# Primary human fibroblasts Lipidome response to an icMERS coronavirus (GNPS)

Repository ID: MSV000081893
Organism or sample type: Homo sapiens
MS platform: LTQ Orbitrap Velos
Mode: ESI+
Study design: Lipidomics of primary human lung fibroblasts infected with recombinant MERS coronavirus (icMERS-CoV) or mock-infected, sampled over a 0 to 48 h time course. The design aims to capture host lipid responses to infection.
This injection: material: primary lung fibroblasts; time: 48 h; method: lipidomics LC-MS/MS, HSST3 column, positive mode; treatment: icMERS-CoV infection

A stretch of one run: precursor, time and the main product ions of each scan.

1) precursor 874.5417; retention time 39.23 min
283.2580 <11>
467.4402 <5>
487.3784 <9>
488.2890 <6>
521.5777 <6>
533.5880 <4>
590.4501 <4>
607.7194 <5>
651.4563 <5>
689.7427 <100>
745.7883 <5>
754.6849 <7>
766.0840 <7>
787.6816 <30>
788.5236 <5>
789.6993 <6>
798.7102 <7>
812.5818 <5>
814.2931 <6>
814.9697 <5>
815.7095 <14>
831.4901 <5>
842.6708 <7>
856.8750 <28>
857.8446 <21>

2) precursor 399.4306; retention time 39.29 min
129.0577 <6>
199.0275 <9>
231.2159 <21>
255.1991 <75>
273.2274 <30>
299.2104 <100>
300.2285 <5>
339.4120 <7>
343.3499 <6>
353.4269 <5>
381.4087 <35>
382.4311 <8>

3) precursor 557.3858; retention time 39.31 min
295.1395 <5>
357.2955 <6>
371.0803 <17>
372.3773 <5>
407.3611 <4>
425.3963 <7>
427.1586 <8>
437.4371 <5>
440.7367 <7>
453.3344 <4>
457.0128 <4>
469.4733 <8>
475.2525 <6>
483.4289 <8>
495.2303 <7>
497.4065 <14>
498.4392 <6>
499.3470 <23>
501.3342 <79>
507.4256 <4>
509.1570 <5>
511.5689 <4>
513.4485 <15>
514.8069 <5>
521.5160 <13>
522.5128 <5>
538.0120 <7>
538.8953 <26>
539.5137 <100>
540.4695 <47>
549.0330 <14>

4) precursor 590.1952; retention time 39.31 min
109.1068 <4>
121.0644 <7>
133.0859 <26>
165.0914 <6>
177.1122 <9>
196.1605 <5>
202.9256 <5>
224.9500 <4>
247.2050 <13>
260.2263 <4>
275.7377 <5>
279.3101 <5>
291.2321 <19>
457.4736 <4>
590.1938 <100>

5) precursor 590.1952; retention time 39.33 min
505.2770 <5>
529.6461 <6>
530.6170 <10>
554.6121 <4>
555.5018 <4>
571.6762 <23>
572.5876 <48>
573.4900 <100>

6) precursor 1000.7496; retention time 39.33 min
227.2001 <94>
255.2314 <100>

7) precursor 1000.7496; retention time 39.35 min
227.1806 <70>
255.2119 <100>
256.0514 <5>
271.3090 <4>
359.2502 <5>
387.3472 <6>
982.6379 <6>
983.9386 <18>

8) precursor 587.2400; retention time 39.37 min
211.2336 <10>
342.0263 <7>
527.4012 <5>
568.7604 <7>
570.0847 <100>

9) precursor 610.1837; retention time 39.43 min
149.0446 <15>
167.0553 <5>
221.0838 <24>
239.0944 <16>
281.0508 <12>
285.0092 <27>
299.0613 <22>
344.9757 <5>
355.0693 <100>
400.9842 <11>
415.0356 <10>
418.9949 <8>

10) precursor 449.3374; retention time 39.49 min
165.0273 <18>
183.1469 <9>
375.2878 <4>
389.4105 <5>
391.4374 <10>
393.3651 <8>
403.4308 <5>
413.3829 <9>
417.4669 <4>
419.3812 <6>
431.4145 <100>
432.3753 <6>

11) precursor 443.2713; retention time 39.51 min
387.2499 <100>
388.2954 <7>
425.3049 <12>
426.4607 <6>

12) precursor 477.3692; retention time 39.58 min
209.2313 <8>
377.3286 <4>
393.4240 <5>
403.2484 <9>
419.4443 <7>
421.3987 <11>
431.4500 <7>
441.4631 <5>
459.4553 <100>
460.3835 <25>

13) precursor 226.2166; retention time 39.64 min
100.1335 <20>
141.1438 <17>
150.1423 <17>
155.0816 <6>
166.0373 <69>
167.1076 <100>
167.9788 <5>
180.1143 <5>
184.1660 <9>
208.1088 <52>
209.1133 <24>

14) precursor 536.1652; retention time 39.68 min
149.0448 <50>
167.0554 <16>
221.0841 <10>
223.0633 <11>
239.0946 <6>
281.0511 <57>
299.0617 <100>
326.9654 <5>
341.0177 <8>
344.9761 <20>
359.0285 <17>
415.0363 <44>

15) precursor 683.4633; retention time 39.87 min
264.2927 <16>
327.2345 <4>
329.3828 <4>
341.1594 <15>
355.1351 <20>
429.1230 <100>
475.5516 <7>
477.4587 <5>
495.2497 <5>
497.4135 <5>
502.7206 <9>
503.6672 <7>
509.6043 <4>
520.7045 <4>
535.3679 <8>
537.5267 <5>
550.7753 <4>
551.6788 <6>
552.7252 <37>
559.4805 <4>
563.5898 <8>
585.5826 <9>
594.7220 <4>
598.2699 <5>
609.5723 <6>
620.4639 <6>
623.4808 <13>
624.6127 <24>
625.6396 <11>
639.6678 <6>
647.5936 <12>
651.4504 <5>
654.3461 <6>
665.0316 <13>
665.7548 <48>
666.5359 <42>

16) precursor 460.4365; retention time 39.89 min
111.0974 <5>
113.0502 <24>
131.0385 <100>
163.1694 <7>
383.3938 <6>
400.3492 <15>
402.4644 <7>
403.2242 <4>
404.3390 <24>
424.3106 <4>
425.2056 <6>
428.4246 <5>
441.3506 <4>
442.4360 <43>
443.3822 <42>

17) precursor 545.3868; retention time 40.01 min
307.1102 <5>
310.2428 <5>
323.2034 <5>
327.1929 <5>
415.3269 <6>
432.3685 <6>
433.3400 <5>
435.1366 <5>
447.4223 <4>
451.3291 <5>
456.4481 <4>
457.5298 <9>
460.4990 <5>
469.3795 <7>
471.4080 <16>
472.5309 <4>
485.3607 <12>
487.4073 <21>
488.3095 <5>
489.3875 <40>
499.5678 <10>
500.4377 <18>
503.5458 <5>
509.5248 <7>
510.4332 <8>
514.5018 <5>
526.4459 <9>
527.4886 <100>
528.4584 <22>

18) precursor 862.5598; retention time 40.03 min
208.0475 <4>
284.3537 <7>
509.2234 <11>
520.6417 <4>
655.6600 <18>
661.7429 <5>
677.6964 <32>
679.6658 <7>
693.5675 <18>
696.4701 <39>
734.7484 <13>
736.6373 <14>
742.7268 <4>
749.9146 <4>
764.6691 <11>
774.6210 <16>
775.6694 <29>
776.6406 <12>
777.5492 <5>
785.5082 <21>
786.5935 <6>
788.5963 <5>
803.0138 <14>
803.6790 <100>
804.6573 <6>
809.5331 <6>
819.5009 <4>
826.6960 <5>
828.4180 <5>
832.9520 <13>
844.6227 <55>
845.6147 <25>
846.4583 <4>

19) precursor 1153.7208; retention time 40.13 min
426.3073 <20>
427.2817 <12>
432.2780 <16>
528.6392 <13>
548.8109 <18>
562.3196 <19>
619.6020 <29>
631.3247 <17>
656.7239 <40>
667.6445 <12>
673.7902 <25>
684.5831 <32>
739.5697 <21>
804.6309 <28>
805.7178 <30>
825.3907 <25>
833.7411 <30>
844.7852 <30>
845.8889 <74>
888.7777 <25>
902.9634 <20>
947.7362 <21>
964.4402 <52>
998.5470 <29>
1007.9539 <17>
1013.2095 <14>
1020.0631 <25>
1064.0387 <44>
1068.8608 <45>
1083.4783 <27>
1094.0449 <56>
1096.1793 <35>
1109.6471 <40>
1118.3743 <64>
1124.4354 <100>
1136.0259 <80>

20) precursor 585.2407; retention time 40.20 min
211.2500 <28>
284.3354 <5>
311.3596 <5>
340.0847 <18>
371.3413 <12>
397.3824 <4>
454.4146 <4>
467.4890 <5>
475.5522 <7>
497.3961 <4>
509.6197 <6>
522.5576 <5>
524.5316 <5>
525.3930 <13>
526.5747 <5>
527.5273 <7>
529.4204 <9>
541.5887 <5>
550.5286 <5>
552.5490 <22>
553.5977 <19>
566.6132 <21>
567.6544 <92>
568.3489 <100>

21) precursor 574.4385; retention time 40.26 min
147.1694 <7>
219.7476 <7>
264.2001 <9>
308.2816 <7>
311.3207 <12>
312.2602 <7>
317.2850 <7>
319.3588 <13>
337.3375 <11>
338.3347 <6>
419.4801 <9>
456.4641 <6>
461.5304 <19>
463.4914 <6>
485.6517 <6>
486.7152 <10>
487.5248 <47>
489.3965 <14>
499.8173 <7>
500.5468 <7>
511.3701 <9>
512.6715 <6>
513.5737 <8>
514.4981 <13>
515.4920 <8>
516.4508 <14>
517.6001 <6>
518.4083 <6>
529.4283 <7>
530.8107 <7>
537.5653 <12>
539.4443 <13>
542.5804 <24>
555.6660 <31>
556.5555 <100>
557.5739 <46>

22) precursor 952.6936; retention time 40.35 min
227.1774 <65>
255.2390 <100>
934.9633 <7>
935.8027 <24>

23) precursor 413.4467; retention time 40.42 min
109.1010 <6>
111.0439 <9>
129.0546 <5>
171.0047 <11>
189.0154 <24>
294.3155 <7>
298.3109 <5>
301.1405 <100>
302.1436 <6>
310.3097 <10>
327.3364 <5>
353.3590 <5>
357.2424 <4>
366.3724 <10>
395.3391 <6>
395.3986 <6>

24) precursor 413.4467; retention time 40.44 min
129.1004 <6>
171.0002 <4>
205.1249 <4>
241.2143 <5>
255.1762 <26>
267.2484 <7>
269.1728 <18>
273.2045 <13>
283.2369 <5>
287.2379 <15>
301.1801 <35>
302.1562 <6>
313.2842 <9>
317.2580 <4>
325.3480 <9>
329.2577 <8>
339.2024 <5>
349.7744 <5>
351.3683 <5>
352.4306 <8>
354.3793 <6>
355.3654 <11>
357.2305 <12>
367.4072 <5>
377.3961 <7>
395.4158 <100>
396.3590 <21>

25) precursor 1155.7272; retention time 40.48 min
301.1754 <22>
309.6865 <25>
445.3106 <38>
581.4191 <18>
595.3459 <14>
609.5211 <46>
627.5518 <38>
628.4698 <28>
636.0725 <14>
676.4928 <28>
683.5182 <29>
713.8192 <26>
745.4639 <28>
762.7042 <30>
778.7013 <41>
809.2180 <36>
813.6272 <18>
826.4501 <36>
831.9462 <16>
843.7021 <31>
891.4065 <27>
925.4907 <37>
978.8949 <52>
1019.8671 <25>
1036.8998 <28>
1038.0930 <65>
1052.8329 <14>
1056.5708 <17>
1059.6077 <20>
1068.6361 <28>
1081.8617 <26>
1109.8007 <97>
1111.8256 <35>
1119.8638 <73>
1125.9957 <100>
1137.9175 <94>

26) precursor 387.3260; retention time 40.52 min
173.0571 <9>
201.0749 <100>
217.1269 <5>
219.1287 <10>
243.1434 <7>
369.3742 <11>
370.3813 <4>

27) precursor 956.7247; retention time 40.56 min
227.1853 <67>
255.2140 <100>
271.2406 <4>
299.2953 <5>
359.2758 <6>
387.3071 <5>
696.7189 <7>
938.8977 <4>
939.7804 <11>

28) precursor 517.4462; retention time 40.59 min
140.1069 <2>
251.1976 <11>
333.2755 <2>
363.3229 <25>
405.3205 <45>
445.4007 <5>
502.4219 <8>
517.4451 <100>

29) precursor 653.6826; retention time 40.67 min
255.1917 <6>
283.3102 <5>
326.3400 <54>
327.3382 <100>
328.3739 <46>
595.4748 <4>
635.5444 <7>
636.5295 <6>

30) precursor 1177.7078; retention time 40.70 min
884.6071 <14>
885.6097 <41>
886.6125 <100>
1133.7186 <11>
1177.7080 <9>
